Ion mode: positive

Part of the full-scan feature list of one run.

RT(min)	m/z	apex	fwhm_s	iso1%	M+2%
15.70	988.617	8.2e1	6	57	-
15.70	607.287	3.5e1	4	-	-
15.71	821.484	1.1e2	7	-	-
15.71	813.550	7.9e1	5	-	-
15.71	673.286	6.0e1	8	-	-
15.71	703.282	5.7e1	6	-	-
15.71	719.281	4.8e1	6	-	-
15.71	715.206	4.2e1	3	-	-
15.71	689.269	3.7e1	7	-	-
15.72	687.257	8.3e1	8	-	-
15.72	970.592	7.6e1	7	-	-
15.72	816.541	6.2e1	4	-	-
15.73	640.283	9.5e1	8	-	-
15.73	975.562	6.5e1	5	59	-
15.73	383.252	3.9e1	5	-	-
15.74	794.536	8.3e1	4	-	-
15.75	659.248	1.3e2	6	37	-
15.75	653.263	9.2e1	6	49	-
15.75	797.538	6.6e1	6	-	-
15.75	684.202	6.2e1	15	-	-
15.75	753.278	6.1e1	5	60	-
15.75	657.270	4.1e1	4	-	-
15.75	655.272	8.7e1	12	-	-
15.75	975.573	7.0e1	4	55	-
15.75	607.292	5.4e1	3	-	-
15.75	641.283	5.1e1	3	-	-
15.75	593.274	4.6e1	7	-	-
15.75	810.540	4.6e1	7	-	-
15.75	616.405	4.4e1	6	-	-
15.75	633.422	4.2e1	7	-	-
15.75	635.259	3.8e1	4	-	-
15.75	190.958	3.4e1	10	-	-
15.76	293.247	1.2e2	5	-	-
15.76	188.959	3.3e1	5	-	-
15.77	782.530	7.5e1	6	-	-
15.77	282.276	6.2e1	6	-	-
15.78	783.511	5.1e1	4	-	-
15.78	729.493	4.6e1	5	-	-
15.78	986.571	3.4e1	6	-	-
15.79	980.614	4.3e1	5	-	-
